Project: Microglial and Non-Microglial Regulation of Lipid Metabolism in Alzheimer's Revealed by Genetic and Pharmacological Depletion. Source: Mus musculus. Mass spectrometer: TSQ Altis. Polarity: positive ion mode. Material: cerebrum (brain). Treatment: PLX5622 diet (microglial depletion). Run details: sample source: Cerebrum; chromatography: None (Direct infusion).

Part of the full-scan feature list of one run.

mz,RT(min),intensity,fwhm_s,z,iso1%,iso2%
878.8,5.20,2.7e5,7,-,-,-
972.0,5.20,2.5e5,6,-,-,-
893.5,5.21,3.6e5,10,-,-,-
717.2,5.21,2.9e5,6,-,-,-
894.1,5.21,2.8e5,3,-,-,-
890.2,5.21,2.7e5,7,-,-,-
669.2,5.22,4.2e5,11,-,-,-
865.5,5.24,3.3e5,6,-,-,-
986.7,5.24,3.0e5,7,1,65,-
657.3,5.24,2.9e5,8,-,-,-
723.6,5.25,1.3e6,47,-,-,-
750.5,5.25,6.0e5,26,-,-,-
853.7,5.26,3.2e5,26,-,-,-
870.6,5.26,3.2e5,42,-,-,-
601.4,5.26,3.0e5,33,-,-,-
897.7,5.26,2.6e5,9,-,-,-
750.1,5.29,3.6e5,6,-,-,-
687.5,5.29,3.4e5,8,-,-,-
687.9,5.32,3.2e5,8,-,-,-
744.8,5.32,3.0e5,9,-,-,-
691.2,5.32,2.7e5,9,-,-,-
745.5,5.33,3.2e5,40,-,-,-
845.7,5.33,2.7e5,34,-,-,-
703.4,5.34,3.5e5,18,-,-,-
827.9,5.34,2.9e5,10,-,-,-
822.2,5.37,4.4e5,6,-,-,-
846.8,5.37,3.0e5,5,-,-,-
645.5,5.38,2.9e5,26,-,-,-
825.3,5.40,2.8e5,21,-,-,-
710.3,5.41,5.3e5,27,-,-,-
822.6,5.41,4.9e5,46,-,-,-
643.5,5.41,2.7e5,10,-,-,-
629.4,5.44,3.0e5,36,-,-,-
615.3,5.44,2.6e5,27,-,-,-
844.3,5.46,2.6e5,8,-,-,-
639.0,5.48,2.5e5,4,-,-,-
688.7,5.49,2.5e5,26,-,-,-
824.6,5.50,3.3e5,37,-,-,-
721.5,5.50,2.6e5,17,-,-,-
690.9,5.50,2.6e5,15,-,-,-
827.6,5.52,2.6e5,34,-,-,-
850.0,5.52,2.5e5,6,-,-,-
747.8,5.56,3.3e5,4,-,-,-
691.4,5.58,3.3e5,14,-,-,-
674.7,5.60,5.6e5,7,-,-,-
751.7,5.60,2.8e5,7,-,-,-
864.6,5.60,2.8e5,51,-,-,-
823.2,5.69,3.0e5,12,-,-,-
723.3,5.72,8.3e5,7,-,-,-
746.8,5.72,5.8e5,10,-,-,-
748.8,5.72,4.4e5,8,-,-,-
750.6,5.72,4.0e5,23,-,-,-
749.6,5.72,3.5e5,3,-,-,-
829.6,5.72,2.8e5,41,-,-,-
716.2,5.76,3.3e5,6,1,70,-
750.2,5.80,3.9e5,32,-,-,-
805.6,5.81,5.5e5,14,-,-,-
601.7,5.81,3.0e5,3,-,-,-
830.6,5.82,3.4e5,30,-,-,-
755.0,5.88,3.9e5,6,-,-,-
689.4,5.89,4.0e5,6,-,-,-
685.3,5.91,2.7e5,10,1,60,-
832.6,5.93,1.8e6,3,1,73,-
657.4,5.93,3.4e5,6,1,43,-
922.9,5.95,3.2e5,6,-,-,-
708.5,5.97,2.8e5,28,-,-,-
684.5,5.99,2.7e5,3,-,-,-
676.4,5.99,2.6e5,18,-,-,-
726.5,6.00,3.2e5,10,-,-,-
801.8,6.00,2.8e5,4,-,-,-
746.7,6.01,5.2e5,17,-,-,-
717.5,6.03,3.6e5,19,-,-,-
810.6,6.05,2.0e6,3,-,-,-
806.5,6.05,1.7e6,3,-,-,-
712.5,6.05,4.4e5,3,-,-,-
733.5,6.05,4.0e5,9,-,-,-
643.3,6.05,2.6e5,17,-,-,-
731.6,6.07,3.3e5,13,-,-,-
710.4,6.09,4.4e5,14,-,-,-
729.5,6.09,3.0e5,13,-,-,-
822.2,6.15,3.1e5,14,-,-,-
746.3,6.17,3.7e5,6,-,-,-
731.4,6.17,2.9e5,21,1,74,-
657.4,6.19,4.2e5,5,1,64,-
724.3,6.23,6.9e5,7,-,-,-
633.4,6.25,3.4e5,6,-,-,-
710.2,6.28,3.5e5,11,-,-,-
777.6,6.29,4.6e5,53,-,-,-
803.6,6.33,4.2e5,17,-,-,-
748.8,6.33,2.8e5,21,-,-,-
897.7,6.36,2.9e5,3,-,-,-
752.6,6.37,4.3e5,28,-,-,-
645.5,6.39,2.8e5,16,1,49,-
726.6,6.41,2.9e5,8,-,-,-
877.5,6.48,2.6e5,5,-,-,-
746.4,6.52,9.6e5,7,-,-,-
745.6,6.52,2.8e5,10,-,-,-
750.4,6.55,3.7e5,17,-,-,-
745.2,6.56,3.6e5,5,-,-,-
749.6,6.57,3.1e5,9,-,-,-
